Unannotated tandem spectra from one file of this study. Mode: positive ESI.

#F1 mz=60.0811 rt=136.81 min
strong (>30%): 44.050 45.058
medium (5-30%): 60.081

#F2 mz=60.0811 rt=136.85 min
strong (>30%): 44.050
medium (5-30%): 45.058 60.081

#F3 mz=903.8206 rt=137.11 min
strong (>30%): 46.066
medium (5-30%): 47.069 903.814

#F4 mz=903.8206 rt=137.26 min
strong (>30%): 46.065
medium (5-30%): 47.068 903.816

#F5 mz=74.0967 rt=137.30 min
strong (>30%): 46.065
medium (5-30%): 44.050 45.058 74.097

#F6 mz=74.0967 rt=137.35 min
strong (>30%): 44.050 46.066
medium (5-30%): 74.096
weak (<5%): 45.058

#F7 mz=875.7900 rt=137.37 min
strong (>30%): 575.502 576.505 577.516 578.522 601.519 602.521 875.787
medium (5-30%): 263.235 579.525 603.526 604.534 858.761
weak (<5%): 81.070 264.240

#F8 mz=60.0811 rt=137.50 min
strong (>30%): 44.050 45.058
medium (5-30%): 60.081

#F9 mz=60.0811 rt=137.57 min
strong (>30%): 44.050
medium (5-30%): 43.018 45.058 60.081

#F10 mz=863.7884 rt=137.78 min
strong (>30%): 563.504 564.505 565.513 566.522 576.502 578.521 589.516 590.522 604.537 863.785
medium (5-30%): 57.070 95.084 575.501 577.515 591.523 592.540 603.534 846.762

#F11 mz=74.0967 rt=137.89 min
strong (>30%): 46.065
medium (5-30%): 44.050 74.097

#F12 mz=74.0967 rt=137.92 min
strong (>30%): 46.065
medium (5-30%): 44.050 74.096

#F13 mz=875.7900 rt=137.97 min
strong (>30%): 575.503 576.506 577.518 578.522 601.517 602.521 875.788
medium (5-30%): 263.236 264.238 551.503 552.506 579.524 603.528 604.537 858.760
weak (<5%): 574.486

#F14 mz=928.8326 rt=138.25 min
strong (>30%): 46.065
medium (5-30%): 928.827

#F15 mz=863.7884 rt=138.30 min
strong (>30%): 563.502 564.506 578.522 590.521 604.537 863.786
medium (5-30%): 565.515 566.521 575.502 576.509 577.516 589.516 591.524 603.533 846.757

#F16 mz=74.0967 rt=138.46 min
strong (>30%): 46.065
medium (5-30%): 44.050 45.058 74.097

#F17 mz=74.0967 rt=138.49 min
strong (>30%): 44.050 46.066
medium (5-30%): 74.096

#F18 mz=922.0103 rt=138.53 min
strong (>30%): 922.009
weak (<5%): 46.066 789.988

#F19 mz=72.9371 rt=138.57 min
strong (>30%): 55.935 72.937
medium (5-30%): 45.034 45.053
weak (<5%): 41.025 42.034 43.018

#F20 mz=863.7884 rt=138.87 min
strong (>30%): 563.502 564.506 578.521 590.522 604.536 863.786
medium (5-30%): 565.509 576.505 577.516 589.518 591.528 592.535 603.534
weak (<5%): 83.086 566.523

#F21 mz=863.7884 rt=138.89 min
strong (>30%): 563.503 564.506 578.523 590.521 863.788
medium (5-30%): 565.510 576.506 577.517 589.518 591.528 603.532 604.535
weak (<5%): 575.501

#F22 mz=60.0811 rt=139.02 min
strong (>30%): 44.050
medium (5-30%): 43.017 45.058 60.081

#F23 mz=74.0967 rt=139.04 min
strong (>30%): 46.066
medium (5-30%): 44.050 45.058 74.096

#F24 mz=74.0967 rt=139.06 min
strong (>30%): 46.066
medium (5-30%): 44.050 74.097

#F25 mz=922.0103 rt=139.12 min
strong (>30%): 922.008
weak (<5%): 677.961 789.985

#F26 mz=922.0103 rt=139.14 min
strong (>30%): 921.729 922.008
weak (<5%): 921.854

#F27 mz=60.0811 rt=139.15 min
strong (>30%): 44.050 45.058
medium (5-30%): 60.080

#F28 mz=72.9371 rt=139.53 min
strong (>30%): 55.935 72.937
medium (5-30%): 43.032 44.050 45.034

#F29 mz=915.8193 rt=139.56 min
strong (>30%): 915.820
weak (<5%): 57.071 60.082 95.087 135.116 265.255 288.236 316.271 397.280 601.500 602.520 604.533 613.612 651.639 883.754 886.413 897.872 898.788

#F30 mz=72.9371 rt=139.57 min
strong (>30%): 55.935 72.937
medium (5-30%): 45.034
weak (<5%): 42.035 43.017 56.049

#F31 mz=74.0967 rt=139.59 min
strong (>30%): 44.050 46.066
medium (5-30%): 45.058 74.097

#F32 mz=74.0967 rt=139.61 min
strong (>30%): 44.050 46.066
medium (5-30%): 74.097

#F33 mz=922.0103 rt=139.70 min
strong (>30%): 922.010
weak (<5%): 789.985

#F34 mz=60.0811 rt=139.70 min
strong (>30%): 44.050 45.058 60.081
weak (<5%): 42.035

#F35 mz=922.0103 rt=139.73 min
strong (>30%): 922.008
weak (<5%): 789.986

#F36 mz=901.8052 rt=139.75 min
strong (>30%): 601.518 602.522 604.537 901.803
medium (5-30%): 603.531 884.776

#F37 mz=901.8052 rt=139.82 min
strong (>30%): 601.518 602.523 604.538 901.804
medium (5-30%): 603.531 884.776

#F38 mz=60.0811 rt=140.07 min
strong (>30%): 44.050
medium (5-30%): 45.058 60.081

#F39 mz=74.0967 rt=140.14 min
strong (>30%): 44.050 46.066
medium (5-30%): 74.096

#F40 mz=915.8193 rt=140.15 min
strong (>30%): 915.818
weak (<5%): 46.066 59.059 184.070 262.048 287.237 369.345 599.507 601.524 603.523 604.539 617.509 626.530 632.497 665.698 779.113 837.432 871.116

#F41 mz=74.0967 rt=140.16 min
strong (>30%): 44.050 46.065
medium (5-30%): 45.057 74.096

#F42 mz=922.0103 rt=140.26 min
strong (>30%): 922.009
weak (<5%): 88.999

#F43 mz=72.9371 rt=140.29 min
strong (>30%): 55.935 72.937
medium (5-30%): 40.031 44.015 44.050 45.034
weak (<5%): 41.040

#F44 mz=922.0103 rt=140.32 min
strong (>30%): 922.009
weak (<5%): 789.987 829.696

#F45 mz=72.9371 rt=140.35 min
strong (>30%): 55.935 72.937
medium (5-30%): 42.035 44.050 45.033
weak (<5%): 41.039 45.053

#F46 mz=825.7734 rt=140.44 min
strong (>30%): 551.501 552.506
medium (5-30%): 553.510 825.773
weak (<5%): 580.537

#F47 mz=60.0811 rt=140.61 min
strong (>30%): 44.050 45.057 60.081
weak (<5%): 42.035

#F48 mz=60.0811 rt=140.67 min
strong (>30%): 44.050 45.057
medium (5-30%): 43.018 60.081

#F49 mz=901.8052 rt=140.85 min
strong (>30%): 601.517 602.522 603.532 604.537 901.802
medium (5-30%): 263.236 576.506 600.503 605.541 628.536 884.775
weak (<5%): 575.501 599.501

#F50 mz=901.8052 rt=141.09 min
strong (>30%): 601.517 602.521 603.533 604.538 901.803
medium (5-30%): 263.236 575.503 576.504 578.522 599.503 600.505 605.541 627.533 628.536 884.776
weak (<5%): 46.066 885.778

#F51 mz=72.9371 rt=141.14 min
strong (>30%): 45.034 55.934 72.937
medium (5-30%): 44.049 58.041

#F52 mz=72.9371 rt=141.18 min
strong (>30%): 55.934 72.937
medium (5-30%): 41.035 43.018 44.050 45.034 46.065

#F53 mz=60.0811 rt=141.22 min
strong (>30%): 44.050 45.058
medium (5-30%): 43.018 60.081
weak (<5%): 43.028

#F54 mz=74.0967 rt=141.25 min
strong (>30%): 44.050 46.066
medium (5-30%): 74.097

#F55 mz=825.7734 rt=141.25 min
strong (>30%): 551.502 552.506
medium (5-30%): 523.471 524.476 553.510 579.533 580.536 825.772

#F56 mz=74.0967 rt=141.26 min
strong (>30%): 44.050 46.066
medium (5-30%): 74.097

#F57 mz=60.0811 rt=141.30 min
strong (>30%): 44.050 45.058
medium (5-30%): 42.034 43.029 60.081
weak (<5%): 43.018

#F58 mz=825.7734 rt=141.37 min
strong (>30%): 551.503 552.506
medium (5-30%): 523.473 524.473 553.508 580.537 825.770
weak (<5%): 579.532

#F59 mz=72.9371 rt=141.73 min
strong (>30%): 55.935 72.937
medium (5-30%): 43.017 44.013 44.049 45.033
weak (<5%): 44.996

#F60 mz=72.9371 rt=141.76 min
strong (>30%): 55.934 72.937
medium (5-30%): 43.019 43.042 45.034
weak (<5%): 42.033 44.012 45.115 55.055 56.048

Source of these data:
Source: Homo sapiens
Instrument: 6545 Q-TOF LC/MS
Dose: 30 uL injection
Dataset: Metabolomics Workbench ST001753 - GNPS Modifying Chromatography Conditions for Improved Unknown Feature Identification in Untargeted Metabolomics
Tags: GNPS
MassIVE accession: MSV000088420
